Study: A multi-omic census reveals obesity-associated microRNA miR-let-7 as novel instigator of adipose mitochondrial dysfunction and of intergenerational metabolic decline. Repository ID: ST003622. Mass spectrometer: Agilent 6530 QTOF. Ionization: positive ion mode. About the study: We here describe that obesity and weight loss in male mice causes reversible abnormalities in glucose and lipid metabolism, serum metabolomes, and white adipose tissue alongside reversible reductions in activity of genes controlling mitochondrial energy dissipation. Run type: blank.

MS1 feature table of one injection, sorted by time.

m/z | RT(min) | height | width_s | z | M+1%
471.185 | 5.82 | 7.9e2 | 3 | - | -
230.174 | 5.83 | 9.9e2 | 3 | - | -
235.129 | 5.83 | 9.2e2 | 4 | - | -
147.077 | 5.83 | 7.8e2 | 2 | - | -
256.262 | 5.84 | 1.8e3 | 1 | - | -
90.976 | 5.84 | 8.8e2 | 27 | - | -
342.335 | 5.84 | 1.7e3 | 2 | - | -
397.165 | 5.84 | 1.0e3 | 5 | - | -
381.186 | 5.85 | 1.8e3 | 8 | - | -
442.309 | 5.85 | 1.2e3 | 3 | - | -
173.080 | 5.85 | 1.1e3 | 5 | - | -
217.108 | 5.85 | 9.8e2 | 4 | - | -
167.013 | 5.86 | 1.8e3 | 31 | - | -
288.286 | 5.86 | 9.7e2 | 3 | - | -
304.285 | 5.86 | 9.1e2 | 2 | - | -
65.019 | 5.86 | 7.9e2 | 16 | - | -
381.250 | 5.86 | 3.4e3 | 2 | 1 | 28
493.161 | 5.86 | 3.2e3 | 3 | 1 | 22
242.284 | 5.86 | 2.2e3 | 2 | - | -
354.331 | 5.86 | 1.5e3 | 2 | - | -
406.209 | 5.86 | 9.9e2 | 4 | - | -
240.231 | 5.87 | 2.5e3 | 2 | - | -
632.299 | 5.87 | 1.1e3 | 3 | - | -
195.994 | 5.87 | 1.3e3 | 17 | - | -
156.043 | 5.87 | 1.3e3 | 8 | - | -
944.986 | 5.87 | 9.2e2 | 4 | - | -
274.272 | 5.88 | 1.7e3 | 7 | - | -
944.998 | 5.88 | 1.0e3 | 22 | - | -
159.971 | 5.88 | 8.3e2 | 5 | - | -
467.168 | 5.90 | 1.7e3 | 5 | 1 | 33
178.123 | 5.90 | 1.4e3 | 23 | - | -
217.104 | 5.90 | 1.2e3 | 5 | - | -
151.035 | 5.90 | 9.8e2 | 22 | - | -
159.022 | 5.90 | 9.0e2 | 10 | - | -
137.131 | 5.90 | 7.9e2 | 10 | - | -
467.173 | 5.90 | 1.6e3 | 4 | 1 | 36
227.124 | 5.90 | 1.3e3 | 3 | - | -
122.964 | 5.90 | 1.0e3 | 11 | - | -
195.121 | 5.91 | 1.1e3 | 3 | - | -
569.124 | 5.91 | 7.8e2 | 1 | - | -
532.231 | 5.91 | 2.2e3 | 3 | 1 | 34
136.053 | 5.91 | 1.5e3 | 14 | - | -
571.256 | 5.92 | 1.1e3 | 3 | 1 | 40
483.199 | 5.92 | 1.0e3 | 10 | - | -
451.196 | 5.92 | 3.3e3 | 8 | 1 | 31
356.351 | 5.92 | 1.6e3 | 3 | 1 | 35
217.109 | 5.92 | 1.0e3 | 2 | - | -
194.125 | 5.92 | 7.9e2 | 2 | - | -
446.243 | 5.93 | 9.0e2 | 4 | - | -
549.215 | 5.93 | 8.1e2 | 5 | - | -
569.130 | 5.93 | 7.7e2 | 2 | - | -
575.142 | 5.93 | 3.1e3 | 4 | 1 | 30
84.961 | 5.93 | 1.1e3 | 2 | - | -
553.159 | 5.93 | 1.1e3 | 3 | 1 | 31
199.168 | 5.94 | 2.7e3 | 2 | - | -
442.306 | 5.94 | 1.5e3 | 3 | - | -
263.077 | 5.95 | 1.8e3 | 10 | - | -
252.180 | 5.95 | 1.8e3 | 2 | - | -
354.335 | 5.95 | 1.0e3 | 2 | - | -
235.153 | 5.95 | 9.4e2 | 2 | - | -
144.038 | 5.95 | 7.9e2 | 3 | - | -
622.288 | 5.95 | 7.7e2 | 2 | - | -
145.112 | 5.95 | 7.7e2 | 3 | - | -
274.149 | 5.96 | 1.6e3 | 4 | - | -
287.145 | 5.96 | 8.3e2 | 4 | - | -
637.257 | 5.96 | 8.2e2 | 9 | - | -
257.142 | 5.96 | 7.8e2 | 2 | - | -
213.145 | 5.96 | 2.4e3 | 3 | - | -
735.274 | 5.96 | 2.4e3 | 3 | 1 | 37
100.157 | 5.96 | 1.8e3 | 3 | - | -
191.162 | 5.96 | 1.5e3 | 2 | - | -
288.254 | 5.96 | 1.2e3 | 3 | - | -
347.220 | 5.96 | 9.9e2 | 4 | - | -
713.292 | 5.97 | 2.7e3 | 2 | 1 | 29
213.148 | 5.97 | 2.7e3 | 3 | - | -
757.315 | 5.97 | 1.1e3 | 3 | - | -
242.283 | 5.97 | 1.1e3 | 3 | - | -
339.177 | 5.97 | 2.5e3 | 2 | - | -
752.360 | 5.97 | 2.2e3 | 2 | - | -
335.216 | 5.97 | 1.2e3 | 12 | - | -
703.571 | 5.97 | 8.0e2 | 13 | - | -
317.195 | 5.98 | 2.9e3 | 2 | - | -
261.115 | 5.98 | 1.8e3 | 2 | - | -
613.150 | 5.98 | 1.1e3 | 3 | - | -
597.185 | 5.98 | 2.9e3 | 2 | 1 | 27
739.168 | 5.98 | 2.0e3 | 2 | - | -
922.329 | 5.98 | 1.2e3 | 3 | - | -
671.182 | 5.98 | 1.0e3 | 2 | - | -
145.114 | 5.98 | 8.5e2 | 3 | - | -
406.205 | 5.99 | 9.0e2 | 8 | - | -
109.072 | 5.99 | 8.3e2 | 6 | - | -
353.226 | 5.99 | 7.6e2 | 2 | - | -
571.249 | 6.00 | 1.2e3 | 10 | - | -
195.121 | 6.00 | 8.0e2 | 4 | - | -
195.126 | 6.00 | 1.1e3 | 5 | - | -
783.195 | 6.01 | 2.0e3 | 3 | 1 | 38
368.208 | 6.01 | 2.0e3 | 4 | - | -
360.203 | 6.01 | 1.5e3 | 2 | - | -
715.208 | 6.01 | 1.0e3 | 4 | - | -
593.240 | 6.01 | 8.5e2 | 8 | - | -
184.988 | 6.01 | 1.4e3 | 10 | - | -
316.172 | 6.01 | 1.3e3 | 3 | - | -
266.154 | 6.01 | 1.2e3 | 3 | - | -
133.100 | 6.01 | 1.2e3 | 3 | - | -
385.180 | 6.01 | 8.8e2 | 5 | - | -
641.210 | 6.02 | 2.8e3 | 3 | 1 | 40
154.967 | 6.02 | 8.9e2 | 9 | - | -
258.279 | 6.02 | 2.7e3 | 2 | 1 | 17
318.300 | 6.02 | 1.8e3 | 4 | 1 | 35
145.078 | 6.02 | 1.4e3 | 6 | - | -
321.128 | 6.02 | 9.7e2 | 2 | - | -
395.199 | 6.03 | 1.1e3 | 4 | - | -
773.290 | 6.03 | 9.0e2 | 6 | - | -
233.117 | 6.04 | 2.1e3 | 2 | - | -
871.243 | 6.04 | 1.1e3 | 3 | - | -
627.249 | 6.04 | 8.9e2 | 2 | - | -
827.221 | 6.05 | 1.9e3 | 4 | 1 | 44
500.378 | 6.05 | 1.1e3 | 4 | 1 | 38
685.238 | 6.05 | 2.3e3 | 4 | 1 | 33
184.985 | 6.05 | 1.3e3 | 9 | - | -
217.105 | 6.05 | 1.2e3 | 12 | - | -
356.351 | 6.05 | 9.2e2 | 4 | - | -
158.153 | 6.05 | 8.3e2 | 5 | - | -
239.160 | 6.06 | 1.2e3 | 2 | - | -
269.210 | 6.06 | 8.9e2 | 2 | - | -
759.230 | 6.06 | 8.2e2 | 4 | - | -
100.184 | 6.06 | 1.0e3 | 34 | - | -
351.209 | 6.06 | 7.6e2 | 4 | - | -
272.258 | 6.07 | 2.6e3 | 2 | - | -
729.267 | 6.07 | 1.5e3 | 2 | 1 | 44
871.250 | 6.07 | 1.0e3 | 2 | - | -
301.076 | 6.08 | 2.8e3 | 3 | - | -
752.245 | 6.08 | 2.3e3 | 3 | 1 | 54
754.365 | 6.08 | 9.9e2 | 6 | - | -
243.101 | 6.09 | 3.2e3 | 2 | - | -
145.117 | 6.09 | 1.3e3 | 4 | - | -
229.273 | 6.09 | 1.1e3 | 7 | - | -
757.317 | 6.10 | 3.8e3 | 6 | 1 | 46
269.209 | 6.10 | 1.3e3 | 2 | - | -
147.078 | 6.10 | 7.7e2 | 4 | - | -
795.272 | 6.11 | 2.6e3 | 3 | 1 | 43
442.301 | 6.11 | 1.8e3 | 9 | - | -
801.343 | 6.11 | 2.2e3 | 4 | 1 | 51
136.056 | 6.11 | 1.6e3 | 7 | - | -
839.303 | 6.11 | 9.7e2 | 3 | - | -
177.164 | 6.12 | 3.5e3 | 2 | - | -
823.325 | 6.12 | 3.5e3 | 3 | 1 | 46
459.131 | 6.12 | 1.3e3 | 2 | - | -
407.218 | 6.12 | 1.0e3 | 2 | - | -
839.297 | 6.12 | 9.7e2 | 2 | - | -
840.412 | 6.13 | 1.5e3 | 4 | 1 | 50
173.081 | 6.13 | 9.5e2 | 5 | - | -
845.366 | 6.13 | 9.2e2 | 4 | 1 | 43
198.185 | 6.14 | 2.2e3 | 2 | - | -
442.298 | 6.14 | 1.8e3 | 3 | - | -
110.010 | 6.14 | 8.6e2 | 11 | - | -
100.185 | 6.14 | 1.1e3 | 3 | - | -
151.097 | 6.14 | 7.7e2 | 2 | - | -
247.134 | 6.15 | 1.3e3 | 3 | - | -
219.138 | 6.15 | 9.6e2 | 2 | - | -
648.221 | 6.15 | 8.0e2 | 6 | - | -
367.200 | 6.16 | 8.4e2 | 4 | - | -
425.214 | 6.16 | 8.1e2 | 5 | - | -
327.139 | 6.17 | 1.0e3 | 2 | - | -
519.231 | 6.17 | 9.1e2 | 5 | - | -
302.300 | 6.17 | 8.2e2 | 2 | - | -
353.212 | 6.17 | 1.0e3 | 3 | - | -
527.232 | 6.17 | 8.8e2 | 8 | - | -
944.996 | 6.18 | 8.9e2 | 8 | - | -
302.306 | 6.18 | 8.1e2 | 3 | - | -
439.175 | 6.18 | 7.7e2 | 5 | - | -
272.186 | 6.18 | 2.2e3 | 3 | - | -
442.304 | 6.18 | 1.9e3 | 3 | - | -
637.285 | 6.18 | 8.9e2 | 3 | - | -
409.227 | 6.19 | 2.8e3 | 6 | - | -
214.090 | 6.19 | 1.0e3 | 3 | - | -
369.226 | 6.19 | 9.2e2 | 3 | - | -
145.111 | 6.20 | 9.9e2 | 3 | - | -
104.106 | 6.21 | 9.8e2 | 16 | - | -
716.123 | 6.21 | 9.5e2 | 18 | - | -
527.223 | 6.21 | 9.0e2 | 15 | - | -
102.089 | 6.22 | 9.8e2 | 3 | - | -
173.079 | 6.22 | 1.3e3 | 6 | - | -
195.129 | 6.22 | 9.9e2 | 6 | - | -
503.143 | 6.23 | 1.6e3 | 5 | 1 | 28
333.203 | 6.23 | 1.4e3 | 9 | - | -
391.274 | 6.23 | 1.0e3 | 4 | - | -
222.170 | 6.23 | 1.0e3 | 6 | - | -
159.968 | 6.23 | 7.8e2 | 4 | - | -
182.190 | 6.23 | 7.6e2 | 7 | - | -
228.129 | 6.23 | 9.8e2 | 6 | - | -
158.964 | 6.24 | 1.3e3 | 23 | - | -
421.320 | 6.24 | 1.3e3 | 9 | - | -
482.213 | 6.24 | 9.8e2 | 3 | - | -
422.332 | 6.24 | 1.0e3 | 2 | - | -
473.141 | 6.24 | 9.6e2 | 4 | - | -
457.157 | 6.24 | 9.0e2 | 3 | - | -
479.225 | 6.25 | 3.8e3 | 7 | - | -
436.253 | 6.25 | 1.1e3 | 3 | - | -
159.022 | 6.25 | 7.9e2 | 2 | - | -
